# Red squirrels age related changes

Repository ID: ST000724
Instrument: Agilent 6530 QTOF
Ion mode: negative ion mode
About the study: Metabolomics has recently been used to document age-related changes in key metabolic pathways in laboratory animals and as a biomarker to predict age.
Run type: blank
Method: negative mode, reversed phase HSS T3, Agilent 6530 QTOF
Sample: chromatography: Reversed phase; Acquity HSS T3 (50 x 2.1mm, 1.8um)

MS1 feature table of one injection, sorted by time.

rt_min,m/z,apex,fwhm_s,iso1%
21.68,576.289,2.7e3,4,43
21.68,475.293,2.6e3,5,-
21.69,317.213,2.7e3,3,-
21.69,424.248,2.3e3,5,-
21.69,933.534,2.1e3,18,-
21.69,339.214,1.4e3,4,-
21.69,501.312,1.4e3,14,-
21.69,487.320,3.2e3,4,-
21.69,117.928,2.0e3,61,-
21.69,536.298,1.7e3,7,-
21.69,778.520,1.4e3,7,54
21.69,307.202,1.4e3,5,-
21.70,335.222,2.1e3,9,-
21.70,521.242,1.4e3,4,-
21.70,394.149,1.3e3,5,-
21.71,459.273,6.5e3,4,37
21.71,427.262,6.4e3,3,32
21.71,357.207,3.7e3,4,-
21.71,783.576,2.5e3,3,-
21.71,401.193,2.1e3,6,-
21.71,377.190,1.7e3,5,-
21.71,524.301,1.7e3,4,-
21.71,391.164,1.3e3,2,-
21.72,498.266,5.0e3,3,-
21.72,455.327,1.7e3,4,-
21.72,804.540,1.5e3,3,-
21.73,528.283,7.7e3,5,-
21.73,611.379,3.6e3,5,-
21.73,606.303,3.6e3,4,-
21.73,497.319,1.7e3,3,-
21.74,563.172,6.0e3,3,33
21.74,102.953,2.0e3,4,-
21.74,132.941,1.5e3,27,-
21.74,467.307,1.4e3,4,-
21.75,481.345,1.8e3,4,-
21.75,291.172,1.3e3,3,-
21.76,365.142,2.7e3,19,-
21.76,323.222,2.4e3,19,-
21.77,299.153,4.2e3,14,-
21.77,321.240,2.4e3,4,19
21.77,450.266,1.6e3,3,-
21.77,451.300,1.3e3,3,-
21.78,134.893,4.0e3,112,-
21.78,299.221,2.9e3,2,-
21.78,248.961,2.0e3,21,-
21.78,531.295,1.6e3,3,-
21.78,555.314,1.3e3,4,-
21.79,247.170,2.2e3,6,19
21.79,407.275,1.4e3,5,41
21.80,783.576,4.7e3,3,56
21.80,630.303,4.1e3,6,30
21.80,908.602,4.0e3,3,-
21.80,521.244,2.0e3,3,-
21.80,279.162,1.5e3,7,-
21.81,211.170,2.6e3,3,-
21.81,381.258,1.9e3,13,-
21.81,770.530,1.8e3,3,-
21.82,499.313,3.4e3,5,-
21.82,467.297,2.5e3,4,34
21.82,321.234,2.4e3,7,-
21.82,895.555,1.7e3,5,62
21.82,469.303,1.5e3,5,-
21.83,446.229,4.2e3,5,-
21.83,860.545,2.6e3,4,-
21.83,644.275,2.4e3,4,-
21.83,436.202,1.9e3,5,-
21.83,514.240,1.8e3,3,-
21.83,478.166,1.8e3,5,-
21.83,757.490,1.7e3,3,48
21.83,388.220,1.7e3,3,-
21.83,402.154,1.6e3,4,-
21.84,654.304,5.9e3,4,44
21.84,919.559,4.0e3,2,55
21.84,475.286,3.4e3,3,40
21.84,377.188,2.5e3,4,-
21.84,411.218,2.3e3,7,-
21.84,838.474,2.2e3,3,-
21.84,740.489,2.0e3,2,44
21.84,658.252,1.9e3,4,-
21.84,722.289,1.7e3,4,-
21.84,672.264,1.6e3,3,-
21.84,634.249,1.4e3,6,-
21.84,299.096,8.0e3,3,29
21.84,267.158,7.8e3,3,20
21.84,318.070,7.2e3,3,-
21.84,328.099,5.1e3,4,-
21.84,299.148,4.5e3,5,-
21.84,990.568,3.3e3,4,68
21.84,245.176,2.8e3,3,-
21.84,828.505,2.8e3,3,-
21.84,257.130,2.7e3,3,-
21.84,320.069,2.5e3,3,-
21.84,329.124,2.5e3,3,-
21.84,319.079,2.0e3,3,-
21.84,309.166,1.7e3,3,-
21.84,347.103,1.7e3,3,-
21.84,550.311,1.4e3,4,-
21.84,838.557,1.3e3,5,-
21.85,517.245,7.3e3,3,-
21.85,485.236,3.9e3,3,31
21.85,507.219,3.1e3,3,38
21.85,556.324,2.9e3,4,-
21.85,899.517,2.4e3,3,60
21.85,329.119,2.1e3,5,-
21.85,966.572,2.1e3,3,61
21.85,335.147,2.1e3,4,-
21.85,513.296,1.6e3,7,-
21.85,549.182,1.5e3,5,-
21.86,239.165,4.8e3,3,16
21.86,136.892,1.7e3,24,-
21.86,491.332,1.7e3,2,-
21.86,585.232,1.6e3,5,-
21.87,284.223,5.7e3,3,-
21.87,516.288,2.6e3,5,-
21.87,566.252,1.4e3,3,-
21.88,942.573,2.9e3,3,54
21.88,594.303,1.3e3,4,-
21.89,365.231,4.4e3,7,26
21.89,333.219,4.2e3,8,20
21.89,243.196,3.2e3,4,-
21.89,624.263,3.9e3,5,44
21.89,407.276,1.4e3,8,-
21.89,836.544,1.3e3,10,67
21.89,528.489,1.3e3,7,-
21.90,596.276,5.8e3,4,30
21.90,610.249,4.9e3,5,43
21.90,674.291,4.5e3,4,35
21.90,664.262,2.1e3,4,-
21.90,668.274,1.8e3,5,40
21.90,742.278,1.7e3,4,-
21.91,313.238,6.9e3,5,25
21.91,478.297,4.4e3,5,-
21.92,313.239,7.7e3,7,22
21.92,479.327,2.5e3,2,-
21.92,136.992,2.4e3,3,-
21.92,451.277,2.2e3,6,32
21.93,369.214,5.6e3,5,-
21.93,405.264,2.1e3,4,36
21.94,812.545,8.8e3,4,51
21.94,271.228,8.3e3,3,28
21.94,543.386,2.1e3,3,-
21.94,359.219,1.5e3,6,-
21.94,293.212,5.0e3,3,21
21.94,301.218,3.9e3,3,-
21.94,349.238,3.0e3,15,25
21.94,419.154,2.7e3,3,40
21.94,455.221,2.3e3,2,-
21.94,448.158,1.5e3,5,-
21.94,880.535,1.5e3,4,-
21.94,389.233,1.3e3,7,-
21.94,946.634,1.3e3,4,-
21.95,749.534,3.4e3,2,52
21.96,465.280,7.5e3,3,32
21.96,497.296,5.1e3,4,-
21.96,431.314,4.1e3,7,-
21.96,922.616,3.0e3,4,51
21.96,499.321,2.3e3,7,-
21.97,269.212,5.2e3,4,27
21.97,325.236,3.8e3,4,27
21.97,505.346,1.4e3,7,-
21.98,345.243,9.0e3,6,-
21.98,337.237,3.1e3,20,27
21.98,347.228,1.3e3,5,-
21.99,481.352,8.9e3,10,29
21.99,400.249,3.3e3,3,-
21.99,948.629,1.6e3,4,-
21.99,503.328,1.4e3,8,-
21.99,838.558,2.4e3,4,-
21.99,463.318,1.3e3,6,-
22.00,249.150,8.8e3,3,17
22.00,622.291,6.6e3,4,30
22.00,700.306,5.5e3,4,35
22.00,346.247,2.1e3,7,-
22.00,690.277,2.1e3,5,39
22.00,816.491,1.7e3,4,53
22.00,712.260,1.3e3,3,-
22.01,353.213,6.3e3,2,24
22.01,504.311,6.0e3,3,-
22.01,650.278,5.8e3,3,48
22.01,636.262,5.8e3,5,46
22.01,950.645,3.2e3,2,54
22.01,694.288,2.6e3,4,-
22.01,505.326,2.1e3,2,-
22.01,768.294,1.8e3,4,41
22.01,762.279,1.5e3,3,-
22.01,432.317,1.3e3,6,-
22.02,129.937,2.7e3,12,-
22.02,467.310,1.3e3,3,-
22.03,383.226,8.5e3,3,-
22.03,995.612,4.6e3,3,63
22.03,173.926,2.7e3,13,-
22.04,656.318,8.5e3,4,52
22.04,544.271,3.8e3,3,-
22.04,507.327,3.7e3,3,-
22.04,957.595,2.4e3,3,65
22.04,646.289,2.3e3,5,37
22.04,553.328,2.3e3,5,-
22.04,674.279,2.2e3,4,47
22.04,508.319,1.8e3,4,-
22.04,662.289,1.8e3,3,-
22.04,598.252,1.7e3,3,-
22.04,179.055,1.4e3,28,-
22.04,714.264,1.4e3,4,-
22.04,594.304,6.3e3,4,39
22.04,931.520,4.8e3,41,57
22.04,724.306,2.6e3,4,35
22.04,466.298,2.0e3,4,-
22.04,680.312,1.5e3,4,48
22.04,568.350,1.4e3,4,-
22.04,545.282,1.4e3,3,-
22.05,602.302,3.2e3,4,40
22.05,660.261,1.9e3,5,61
22.05,981.597,1.6e3,3,-
22.06,343.228,7.3e3,3,21
22.06,568.269,4.1e3,4,-
22.06,498.318,2.6e3,4,-
22.06,583.323,1.8e3,4,-
22.06,558.238,1.7e3,2,-
22.06,215.032,1.5e3,23,-
22.06,600.208,1.4e3,3,48
22.06,499.328,1.4e3,4,-
22.07,101.935,4.3e3,29,-
22.07,309.173,2.9e3,14,-
22.07,591.352,2.8e3,4,46
22.07,433.297,2.8e3,5,26
22.07,407.283,2.3e3,8,-
22.07,119.908,2.2e3,15,-
22.07,592.268,2.2e3,3,-
22.07,279.163,2.0e3,5,-
22.07,530.297,1.7e3,4,-
22.07,98.940,1.6e3,28,-
22.08,479.335,4.3e3,11,38
22.08,552.331,3.6e3,4,-
22.08,361.236,1.3e3,4,-
22.09,378.266,4.4e3,6,-
22.09,483.366,4.3e3,3,37
22.09,369.237,2.3e3,3,-
22.09,409.288,1.6e3,8,34
22.09,478.302,1.5e3,3,-
22.09,467.331,1.3e3,2,-
22.09,128.950,2.3e3,6,-
22.09,505.349,1.8e3,4,-
22.09,859.534,1.3e3,10,-
22.09,385.239,1.3e3,4,-
22.10,325.186,2.6e3,5,-
22.10,344.084,2.4e3,2,-
22.10,335.220,2.3e3,4,-
22.10,333.220,2.1e3,4,-
22.10,405.263,1.7e3,5,-
22.10,421.293,1.5e3,6,-
22.10,310.238,1.3e3,3,-
22.11,363.254,7.1e3,3,27
22.11,622.293,6.3e3,3,-
22.11,354.114,4.0e3,3,-
22.11,325.112,3.1e3,4,-
22.11,365.235,2.5e3,5,-
22.11,624.288,2.4e3,4,-
22.11,690.280,2.0e3,2,-
22.11,768.295,1.4e3,2,-
22.12,293.175,8.0e3,2,-
22.12,636.262,6.8e3,4,39
22.12,700.307,5.0e3,3,-
22.12,269.212,3.6e3,4,-
22.12,379.269,2.4e3,7,-
22.12,816.565,1.9e3,4,-
22.12,134.865,1.7e3,4,-
22.12,557.457,1.6e3,3,36
22.12,830.508,1.4e3,5,-
22.13,650.277,7.2e3,5,44
22.13,373.118,2.6e3,3,-
22.13,321.238,1.8e3,4,-
22.13,745.521,1.7e3,2,-
22.13,497.344,1.5e3,6,42
22.13,213.186,1.4e3,4,-
22.14,505.321,3.5e3,4,25
22.14,694.286,1.6e3,5,-
22.14,386.198,4.6e3,3,-
22.14,279.233,1.4e3,5,-
22.14,860.538,1.3e3,11,-
22.15,818.589,3.5e3,5,59
22.15,528.309,3.1e3,5,-
22.15,293.209,2.8e3,2,26
22.15,674.276,1.8e3,3,45
22.15,842.582,1.4e3,6,-
22.16,602.302,3.0e3,4,42
22.16,576.209,1.9e3,5,51
22.17,544.269,5.3e3,4,35
22.17,977.567,2.8e3,3,58
22.17,953.567,2.4e3,2,-
22.18,568.270,4.4e3,4,31
22.18,439.341,3.9e3,8,32
22.18,592.264,1.8e3,4,54
22.19,790.555,1.4e3,2,-
22.19,480.313,8.0e3,4,-
22.19,626.278,6.2e3,4,40
22.19,794.591,5.2e3,4,50
22.19,557.309,2.4e3,5,-
22.20,614.342,4.6e3,6,-
22.20,947.609,2.8e3,3,52
22.20,451.337,2.7e3,5,-
22.20,670.289,1.9e3,4,44
22.20,610.325,1.8e3,4,-
22.20,255.233,1.4e3,3,-
22.21,526.292,5.8e3,5,-
22.21,366.267,2.5e3,3,-
22.21,744.293,1.5e3,6,-
22.21,666.283,1.5e3,6,-
22.21,520.268,1.4e3,2,-
22.22,437.326,5.8e3,6,31
22.22,339.253,4.3e3,9,30
22.22,551.395,1.4e3,5,-
22.22,421.297,1.3e3,10,-
22.23,367.246,8.7e3,6,23
22.23,335.237,6.2e3,4,-
22.23,257.212,4.4e3,4,-
22.23,375.255,2.7e3,5,28
22.23,357.219,1.7e3,4,-
22.23,213.185,1.7e3,3,-
22.24,580.317,6.7e3,3,39
22.24,347.258,2.9e3,6,23
22.24,933.533,2.6e3,28,-
22.24,185.118,2.4e3,4,-
22.24,505.347,2.0e3,2,-
22.24,215.033,1.4e3,4,-
22.24,864.559,1.4e3,16,-
22.24,487.316,1.3e3,7,-
22.24,327.252,1.3e3,7,-
22.24,351.253,3.6e3,6,26
22.24,383.278,3.5e3,2,-
22.24,134.893,3.3e3,4,17
22.24,174.955,3.3e3,6,-
22.24,321.176,3.1e3,7,20
22.24,658.335,3.0e3,3,-
22.24,887.561,2.3e3,8,-
22.24,119.907,2.0e3,6,-
22.24,409.292,1.7e3,5,-
22.25,385.261,8.7e3,3,-
22.25,479.333,3.9e3,10,-
22.25,503.319,2.7e3,5,-
22.25,568.362,1.9e3,5,-
22.25,407.276,1.9e3,3,37
22.25,279.163,1.8e3,5,-
22.25,248.962,1.6e3,9,-
22.25,457.329,1.6e3,3,-
22.25,549.374,1.6e3,8,-
22.25,529.348,1.4e3,4,-
22.26,481.350,7.9e3,4,-
22.26,861.551,7.4e3,7,-
22.26,363.254,5.5e3,4,30
22.26,381.261,5.3e3,5,-
22.26,502.294,4.8e3,4,-
22.26,325.187,4.5e3,6,-
22.26,369.243,3.2e3,3,-
22.26,321.238,2.6e3,3,-
22.26,387.250,2.4e3,6,-
22.26,694.394,2.1e3,3,42
22.26,163.897,1.9e3,6,-
22.26,436.312,1.8e3,5,-
22.26,831.505,1.7e3,34,-
22.26,934.541,1.4e3,28,-
22.26,98.939,1.4e3,6,-
22.27,462.330,2.2e3,5,-
22.27,600.304,1.7e3,5,-
22.27,433.296,1.4e3,9,-
22.28,612.263,6.0e3,7,-
22.28,598.292,5.3e3,3,-
22.28,676.306,4.7e3,3,47
22.28,604.317,2.0e3,2,-
22.28,958.670,1.9e3,3,-
22.28,956.655,1.7e3,3,-
22.28,441.353,1.3e3,2,-
22.29,626.278,7.8e3,7,42
22.29,414.192,1.5e3,4,-
22.29,714.506,2.4e3,7,45
22.29,807.511,1.6e3,5,-
22.30,467.196,1.5e3,2,-
22.31,225.186,3.2e3,4,-
22.32,271.228,8.3e3,4,-
22.32,766.551,1.5e3,4,44
22.33,794.544,1.8e3,3,-
22.33,255.232,1.6e3,6,-
22.34,520.267,2.4e3,3,-
22.34,770.529,1.8e3,3,-
22.34,607.471,1.4e3,3,-
22.34,295.228,5.6e3,3,17
22.34,973.627,3.5e3,3,57
22.34,343.190,1.8e3,3,-
22.34,421.296,1.8e3,4,-
22.35,503.304,6.4e3,3,25
22.35,806.503,4.1e3,8,52
22.35,379.272,3.4e3,7,-
22.35,997.627,3.3e3,3,67
22.35,610.327,1.8e3,5,-
22.35,743.580,1.5e3,17,-
22.35,884.592,1.3e3,6,-
22.36,371.279,5.7e3,3,24
22.36,658.336,4.3e3,4,47
22.36,342.265,3.7e3,3,-
22.36,670.289,2.1e3,5,34
22.36,637.395,1.8e3,4,-
